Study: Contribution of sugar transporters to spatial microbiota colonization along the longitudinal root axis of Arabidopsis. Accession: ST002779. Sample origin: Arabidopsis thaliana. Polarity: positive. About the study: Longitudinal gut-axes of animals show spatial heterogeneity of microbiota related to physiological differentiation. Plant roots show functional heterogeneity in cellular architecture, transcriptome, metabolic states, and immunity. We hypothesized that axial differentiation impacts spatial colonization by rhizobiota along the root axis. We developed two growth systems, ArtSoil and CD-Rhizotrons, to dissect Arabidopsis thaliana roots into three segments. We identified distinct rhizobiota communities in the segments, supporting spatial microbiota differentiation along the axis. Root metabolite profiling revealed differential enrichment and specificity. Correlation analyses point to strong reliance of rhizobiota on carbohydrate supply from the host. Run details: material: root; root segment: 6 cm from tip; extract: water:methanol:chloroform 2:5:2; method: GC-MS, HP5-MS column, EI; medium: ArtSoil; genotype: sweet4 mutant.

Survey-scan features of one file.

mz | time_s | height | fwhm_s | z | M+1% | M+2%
245.2 | 1436 | 1.1e4 | 2 | 1 | 26 | -
247.2 | 1436 | 1.1e4 | 2 | - | - | -
229.2 | 1436 | 1.1e4 | 2 | 1 | 23 | -
99.1 | 1436 | 1.0e4 | 2 | - | - | -
197.1 | 1436 | 9.5e3 | 2 | - | - | -
221.1 | 1436 | 9.0e3 | 3 | - | - | -
274.2 | 1436 | 8.8e3 | 2 | - | - | -
273.2 | 1436 | 8.7e3 | 2 | - | - | -
228.1 | 1436 | 8.1e3 | 2 | - | - | -
368.3 | 1436 | 8.0e3 | 2 | 1 | 36 | -
193.1 | 1436 | 7.8e3 | 4 | - | - | -
227.1 | 1436 | 7.5e3 | 2 | - | - | -
288.3 | 1436 | 7.4e3 | 2 | - | - | -
231.2 | 1436 | 7.3e3 | 2 | - | - | -
179.1 | 1436 | 7.1e3 | 2 | - | - | -
235.2 | 1436 | 7.0e3 | 2 | 1 | 28 | 17
241.2 | 1436 | 6.7e3 | 2 | - | - | -
204.1 | 1436 | 6.6e3 | 3 | - | - | -
181.1 | 1436 | 6.6e3 | 2 | - | - | -
172.1 | 1436 | 6.5e3 | 2 | - | - | -
395.4 | 1436 | 6.1e3 | 2 | - | - | -
139.1 | 1436 | 6.0e3 | 3 | - | - | -
92.0 | 1436 | 5.8e3 | 2 | - | - | -
196.1 | 1436 | 5.7e3 | 2 | - | - | -
216.1 | 1436 | 5.3e3 | 2 | - | - | -
195.0 | 1436 | 5.3e3 | 3 | - | - | -
484.4 | 1436 | 4.4e3 | 2 | - | - | -
289.2 | 1436 | 4.4e3 | 2 | - | - | -
301.2 | 1436 | 4.2e3 | 2 | - | - | -
188.1 | 1436 | 4.0e3 | 2 | - | - | -
248.2 | 1436 | 3.7e3 | 2 | - | - | -
243.1 | 1436 | 3.7e3 | 2 | - | - | -
153.1 | 1436 | 3.6e3 | 2 | - | - | -
339.3 | 1436 | 3.6e3 | 2 | - | - | -
211.1 | 1436 | 3.3e3 | 3 | - | - | -
138.1 | 1436 | 3.2e3 | 2 | - | - | -
68.0 | 1436 | 3.1e3 | 2 | - | - | -
250.1 | 1436 | 3.0e3 | 2 | - | - | -
198.1 | 1436 | 2.9e3 | 2 | - | - | -
167.0 | 1436 | 2.9e3 | 2 | - | - | -
315.2 | 1436 | 2.8e3 | 3 | - | - | -
370.3 | 1436 | 2.6e3 | 2 | - | - | -
251.0 | 1436 | 2.5e3 | 3 | - | - | -
220.1 | 1436 | 2.2e3 | 3 | - | - | -
458.4 | 1436 | 2.0e3 | 2 | 1 | 35 | -
344.1 | 1436 | 1.9e3 | 4 | - | - | -
205.1 | 1436 | 6.4e3 | 3 | - | - | -
116.0 | 1436 | 4.6e3 | 3 | - | - | -
249.1 | 1436 | 4.0e3 | 3 | - | - | -
84.1 | 1436 | 3.1e3 | 3 | - | - | -
232.1 | 1436 | 3.1e3 | 4 | - | - | -
212.1 | 1436 | 2.4e3 | 2 | - | - | -
154.0 | 1436 | 2.2e3 | 3 | - | - | -
444.4 | 1436 | 2.0e3 | 2 | 1 | 43 | 16
457.4 | 1436 | 1.9e3 | 2 | - | - | -
215.1 | 1441 | 2.7e3 | 3 | - | - | -
369.1 | 1462 | 1.9e3 | 5 | - | - | -
221.1 | 1462 | 8.4e3 | 9 | - | - | -
295.1 | 1462 | 3.2e3 | 7 | - | - | -
430.1 | 1462 | 1.9e3 | 9 | - | - | -
222.0 | 1463 | 2.3e3 | 8 | - | - | -
223.0 | 1463 | 1.9e3 | 10 | - | - | -
356.0 | 1464 | 2.8e3 | 12 | - | - | -
484.4 | 1466 | 2.4e3 | 2 | 1 | 35 | -
165.0 | 1466 | 2.1e3 | 67 | - | - | -
267.0 | 1480 | 7.0e3 | 4 | - | - | -
415.0 | 1480 | 4.4e3 | 3 | 1 | 41 | -
206.1 | 1480 | 3.7e3 | 4 | - | - | -
295.1 | 1481 | 1.4e4 | 3 | 1 | 30 | 23
103.0 | 1481 | 7.5e3 | 4 | - | - | -
439.2 | 1481 | 2.6e3 | 3 | - | - | -
157.0 | 1481 | 2.4e3 | 5 | - | - | -
145.0 | 1481 | 2.3e3 | 4 | - | - | -
453.2 | 1481 | 2.1e3 | 3 | - | - | -
339.0 | 1481 | 1.9e3 | 3 | - | - | -
341.0 | 1481 | 1.2e4 | 4 | 1 | 34 | -
438.2 | 1481 | 4.6e3 | 3 | - | - | -
265.0 | 1481 | 4.1e3 | 5 | - | - | -
401.0 | 1481 | 3.9e3 | 3 | - | - | -
452.2 | 1481 | 3.4e3 | 3 | - | - | -
189.0 | 1481 | 3.0e3 | 5 | - | - | -
325.0 | 1481 | 2.8e3 | 4 | - | - | -
203.0 | 1481 | 2.4e3 | 4 | - | - | -
403.0 | 1481 | 2.0e3 | 4 | - | - | -
503.2 | 1481 | 9.5e3 | 3 | 1 | 47 | -
129.0 | 1481 | 9.1e3 | 4 | - | - | -
169.0 | 1481 | 7.8e3 | 3 | 1 | 20 | 18
243.1 | 1481 | 5.4e3 | 3 | 1 | 28 | -
505.1 | 1481 | 3.5e3 | 3 | 1 | 41 | 17
279.0 | 1481 | 2.8e3 | 3 | - | - | -
231.0 | 1481 | 2.3e3 | 4 | - | - | -
130.0 | 1481 | 2.3e3 | 5 | - | - | -
332.0 | 1481 | 1.8e3 | 5 | - | - | -
205.1 | 1481 | 7.5e3 | 3 | - | - | -
369.1 | 1481 | 7.3e3 | 3 | 1 | 41 | 29
283.0 | 1481 | 6.9e3 | 4 | 1 | 23 | -
432.1 | 1481 | 2.4e3 | 3 | - | - | -
155.0 | 1481 | 2.4e3 | 4 | - | - | -
230.1 | 1481 | 2.3e3 | 4 | - | - | -
320.1 | 1481 | 2.1e3 | 3 | - | - | -
437.2 | 1481 | 1.2e4 | 3 | - | - | -
451.2 | 1481 | 7.7e3 | 3 | - | - | -
271.1 | 1481 | 7.5e3 | 3 | 1 | 26 | -
319.1 | 1481 | 4.4e3 | 3 | - | - | -
364.1 | 1481 | 2.5e3 | 3 | - | - | -
305.1 | 1481 | 2.3e3 | 5 | - | - | -
245.0 | 1481 | 2.2e3 | 3 | - | - | -
257.1 | 1482 | 2.8e3 | 4 | 1 | 24 | -
143.0 | 1482 | 2.0e3 | 8 | - | - | -
236.1 | 1497 | 6.6e3 | 2 | - | - | -
219.1 | 1497 | 6.5e3 | 3 | - | - | -
179.0 | 1497 | 5.0e3 | 3 | - | - | -
192.0 | 1497 | 4.5e3 | 4 | - | - | -
71.1 | 1497 | 4.1e3 | 4 | - | - | -
85.1 | 1497 | 3.5e3 | 4 | - | - | -
238.1 | 1497 | 3.2e3 | 3 | - | - | -
237.0 | 1497 | 2.5e3 | 3 | - | - | -
220.0 | 1497 | 1.9e3 | 2 | - | - | -
488.4 | 1498 | 2.9e3 | 3 | - | - | -
129.0 | 1528 | 5.0e3 | 11 | - | - | -
67.0 | 1528 | 2.1e3 | 73 | - | - | -
145.0 | 1550 | 1.8e3 | 7 | - | - | -
223.0 | 1550 | 4.4e3 | 4 | 1 | 20 | -
369.1 | 1550 | 5.0e3 | 3 | - | - | -
429.1 | 1551 | 1.6e4 | 4 | 1 | 41 | -
295.1 | 1551 | 1.0e4 | 3 | 1 | 31 | -
341.0 | 1551 | 9.2e3 | 5 | 1 | 35 | -
415.0 | 1551 | 3.0e3 | 4 | - | - | -
401.0 | 1551 | 2.5e3 | 3 | 1 | 38 | -
431.1 | 1551 | 4.4e3 | 4 | 1 | 38 | -
505.1 | 1551 | 2.3e3 | 4 | 1 | 40 | 21
324.9 | 1551 | 2.2e3 | 4 | - | - | -
503.1 | 1551 | 5.6e3 | 3 | 1 | 51 | -
370.1 | 1551 | 2.2e3 | 3 | - | - | -
297.0 | 1551 | 2.2e3 | 4 | 1 | 31 | -
316.2 | 1556 | 8.1e3 | 3 | - | - | -
175.1 | 1557 | 4.1e3 | 4 | 1 | 22 | -
97.0 | 1594 | 2.1e3 | 23 | - | - | -
219.0 | 1594 | 2.9e3 | 4 | - | - | -
183.1 | 1601 | 2.0e3 | 4 | - | - | -
